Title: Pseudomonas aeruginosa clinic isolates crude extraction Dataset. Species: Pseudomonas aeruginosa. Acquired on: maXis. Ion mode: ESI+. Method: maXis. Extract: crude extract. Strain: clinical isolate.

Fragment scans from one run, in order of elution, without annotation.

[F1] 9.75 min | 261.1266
strong (>30%): 175.0597 176.0630
medium (5-30%): 146.0534 160.0672 188.0679 186.0925 147.0686 148.0683 214.1524 234.1136

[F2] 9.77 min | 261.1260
strong (>30%): 175.0587 261.1289
medium (5-30%): 147.0638 188.0623 130.0590 245.1152 134.0520 104.0517 186.0773 213.1232

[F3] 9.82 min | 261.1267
strong (>30%): 175.0591
medium (5-30%): 188.0621 147.0668 158.0554 189.0739 261.1261 106.0864 63.9586 113.0394 161.9880

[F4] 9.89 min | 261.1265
strong (>30%): 175.0583
medium (5-30%): 147.0634 176.0637 116.0515 214.0680 97.0187 254.7228 121.1569 105.8489 245.1263

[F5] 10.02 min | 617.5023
strong (>30%): 617.5054
medium (5-30%): 615.4340 614.4325 344.8914 508.4006 366.8506 308.9008 614.5878 326.0798 471.4043

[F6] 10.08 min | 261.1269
strong (>30%): 175.0589
medium (5-30%): 189.0709 176.0664 188.0657 261.1254 146.0545 247.1365 153.1503 218.1058 101.0186

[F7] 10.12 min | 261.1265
strong (>30%): 175.0589 188.0696
medium (5-30%): 159.0713 176.0643 147.0636 98.1248 246.1210 174.0511 187.0581 174.8009

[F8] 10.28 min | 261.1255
strong (>30%): 175.0591
medium (5-30%): 147.0665 176.0670 146.0590 188.0645 130.0545 119.0707 133.0509 112.1424 202.0847

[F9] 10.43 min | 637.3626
strong (>30%): 569.3765 570.3791
medium (5-30%): 226.9473 571.3779
weak (<5%): 572.3759 158.9583 569.2289 294.9336

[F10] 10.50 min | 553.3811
strong (>30%): 313.1749
medium (5-30%): 553.3806 314.1786 263.1923 315.1736
weak (<5%): 550.6133 312.1633 264.1935 216.9137

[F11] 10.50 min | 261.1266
strong (>30%): 175.0589 147.0641
medium (5-30%): 261.1275 146.0533 247.1297 189.0648 247.1078 234.1319 159.0396 91.9936

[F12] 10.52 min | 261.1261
strong (>30%): 175.0601 146.0573
medium (5-30%): 188.0670 261.1246 147.0626 259.1449 130.0681 248.1289 106.0762 232.0547

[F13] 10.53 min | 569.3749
strong (>30%): 569.3766 226.9471
medium (5-30%): 158.9592 286.1711 329.1807
weak (<5%): 390.8419 401.1878 320.9460 260.1609 328.1303

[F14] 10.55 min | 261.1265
strong (>30%): 175.0596
medium (5-30%): 176.0625 188.0755 176.0338 248.1219 164.8664 233.1073 259.1545 216.9148 253.2235

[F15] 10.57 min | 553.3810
strong (>30%): 313.1752
medium (5-30%): 314.1783 553.3792 263.1965 551.3489 312.1704 311.1514 297.2000 315.1728
weak (<5%): 496.4168

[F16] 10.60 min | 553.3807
strong (>30%): 313.1747
medium (5-30%): 553.3802 314.1804 315.1767 263.1937 551.3525 260.1598 297.1812 216.9110
weak (<5%): 280.8186

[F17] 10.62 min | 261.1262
strong (>30%): 175.0586 261.1227
medium (5-30%): 188.0635 248.1282 146.0556 247.1203 118.0636 223.1103 148.0683 53.9506

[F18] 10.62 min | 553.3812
strong (>30%): 313.1746
medium (5-30%): 314.1805 553.3818 263.1931 551.3514 315.1805
weak (<5%): 299.2007 550.2929 260.0743 285.0543

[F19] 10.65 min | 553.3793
strong (>30%): 313.1743
medium (5-30%): 553.3766 263.1934 315.1704 226.9494 314.1777 216.9257 260.1612 551.3344 298.2187

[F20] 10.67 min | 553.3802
strong (>30%): 313.1742
medium (5-30%): 553.3828 314.1798 551.3749 263.1936 551.3433 315.1759 299.1980 312.1686 279.2742

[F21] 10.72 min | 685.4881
strong (>30%): 617.5014 618.5033
medium (5-30%): 619.5095 620.4989
weak (<5%): 419.9207 225.0721 226.0792 586.4796 361.2808 513.3594

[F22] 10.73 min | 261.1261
strong (>30%): 175.0583
medium (5-30%): 147.0658 188.0664 248.1246 189.0748 130.0630 246.1343 219.8158 106.9425 234.1118

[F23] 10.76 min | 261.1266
strong (>30%): 175.0594
medium (5-30%): 176.0658 147.0636 188.0654 248.1234 115.0338 176.1183 133.0590 113.8783 106.0619

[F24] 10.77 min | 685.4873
strong (>30%): 617.5010 618.5044
medium (5-30%): 619.5140 683.4410 226.9382
weak (<5%): 158.9651 528.3391 78.0414 327.2107 464.0741

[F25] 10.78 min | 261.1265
strong (>30%): 175.0600 188.0644
medium (5-30%): 261.1270 176.0606 248.1251 162.0504 245.1120 232.1093 219.0762 142.1694

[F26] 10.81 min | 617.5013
strong (>30%): 617.5026
medium (5-30%): 226.9438 243.1447 277.1293 279.2252 313.1792 405.3235 573.3459 615.4510 328.0871

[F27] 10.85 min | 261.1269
strong (>30%): 175.0590 248.1238
medium (5-30%): 261.1267 188.0632 177.0645 57.9507 176.0642 186.0556 68.9766 190.0818

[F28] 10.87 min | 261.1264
strong (>30%): 175.0571 261.1284
medium (5-30%): 248.1229 144.0850 234.0862 220.1138 244.0998 203.0359 247.1109 247.1391

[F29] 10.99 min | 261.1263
strong (>30%): 175.0584
medium (5-30%): 261.1298 147.0680 176.0591 79.0338 228.1565 245.1189 159.0703 158.9794 221.1478

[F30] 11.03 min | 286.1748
strong (>30%): 186.0524 175.0594 286.1740 176.0656
medium (5-30%): 188.0674 146.0569 202.0822 187.0546 162.0510 201.0743

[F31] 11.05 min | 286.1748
strong (>30%): 175.0583 186.0514 286.1751
medium (5-30%): 188.0671 176.0650 174.0516 202.0836 189.0681 147.0621 146.0564

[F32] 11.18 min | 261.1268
strong (>30%): 175.0585 261.1234 176.0634
medium (5-30%): 188.0639 186.0556 177.0645 239.8855 248.1255 135.0326 234.1288

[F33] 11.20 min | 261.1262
strong (>30%): 175.0588 176.0678 261.1284
medium (5-30%): 131.1000 134.9078 119.0642 103.0478 205.0959 147.0607 249.0973

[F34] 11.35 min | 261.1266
strong (>30%): 175.0594 261.1271 248.1274
medium (5-30%): 146.0598 186.0550 160.0446 159.0697 174.8877 245.1133 200.0568

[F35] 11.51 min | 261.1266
strong (>30%): 175.0600 261.1294
medium (5-30%): 176.0648 147.0627 172.0715 159.0647 176.1948 104.0517 247.1203 141.9394

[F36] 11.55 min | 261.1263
strong (>30%): 175.0598 261.1283 247.1122 248.1242
medium (5-30%): 224.8100 188.0688 161.0729 171.0736 146.0571 176.0593

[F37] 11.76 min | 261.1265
strong (>30%): 175.0583 261.1263
medium (5-30%): 147.0597 189.0783 247.1157 117.0543 245.1108 248.1250 200.1063 177.0725

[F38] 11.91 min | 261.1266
strong (>30%): 175.0593 248.1271 176.0598
medium (5-30%): 188.0643 245.1201 230.2433 137.1068 208.1179 232.1002 147.0665

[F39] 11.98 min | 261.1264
strong (>30%): 175.0592 261.1266
medium (5-30%): 188.0688 176.0620 165.9895 217.1023 217.0789 189.0657 141.0947 72.9609

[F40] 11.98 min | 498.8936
strong (>30%): 158.9604 226.9471
medium (5-30%): 122.0914 286.1804 243.0474 104.8527 96.0318 242.9327 228.9474 496.3267

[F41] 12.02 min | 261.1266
strong (>30%): 175.0586 248.1239
medium (5-30%): 261.1273 146.0542 176.0614 188.0627 163.0606 150.1230 166.8979 177.0682

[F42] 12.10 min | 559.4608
strong (>30%): 303.2239 304.2276
medium (5-30%): 226.9467 279.2215 380.8566 357.1438 330.8816 517.4370 276.1584 119.0838

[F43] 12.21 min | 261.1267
strong (>30%): 175.0599 261.1271 147.0648 248.1292
medium (5-30%): 174.0496 146.0558 130.0628 159.0647 247.1110 228.8330

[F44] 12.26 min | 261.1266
strong (>30%): 175.0580 261.1292
medium (5-30%): 188.0690 146.0616 248.1254 174.0486 90.9189 189.0630 186.0529 204.0888

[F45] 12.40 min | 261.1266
strong (>30%): 175.0589 147.0661 261.1269
medium (5-30%): 176.0648 232.1335 159.0658 84.9420 108.8743 247.1422 135.0164

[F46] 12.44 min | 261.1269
strong (>30%): 175.0568 261.1288 176.0665
medium (5-30%): 247.1345 188.0650 148.0683 226.8874 159.0662 212.0994 198.1008

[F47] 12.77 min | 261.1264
strong (>30%): 175.0577 261.1247 188.0707 245.1156 176.0647
medium (5-30%): 249.1601 248.1248 158.0579 233.1073 129.8255

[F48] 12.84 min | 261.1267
strong (>30%): 175.0577 261.1263
medium (5-30%): 176.0641 188.0651 248.1216 249.1004 230.1438 147.1138 177.0619 198.9331

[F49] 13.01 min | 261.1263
strong (>30%): 175.0587 248.1254
medium (5-30%): 200.1131 177.0672 173.1193 232.1032 247.1177 235.1129 159.1049 176.0593

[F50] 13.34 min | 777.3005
strong (>30%): 421.0334 463.0768 422.0361
medium (5-30%): 423.0318 345.0008 439.0445 465.0824 515.0739 464.0829 440.0374

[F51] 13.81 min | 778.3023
strong (>30%): 421.0355 422.0353
medium (5-30%): 405.0017 463.0804 515.0661 464.0817 423.0273 440.0496 465.0792 345.0026

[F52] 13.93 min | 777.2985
strong (>30%): 421.0330 463.0792
medium (5-30%): 422.0335 464.0770 423.0302 440.0413 457.0566 406.0006 407.0073 465.0761

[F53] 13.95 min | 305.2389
strong (>30%): 245.8900 263.8997 237.8754 227.8800 229.8758 212.9187 242.9014 239.8753 209.8690
medium (5-30%): 180.9793

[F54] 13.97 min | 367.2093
strong (>30%): 339.2161 321.2032 357.2187
medium (5-30%): 322.2021 340.2188 305.8572 167.9247 317.8585 232.8584 323.8720
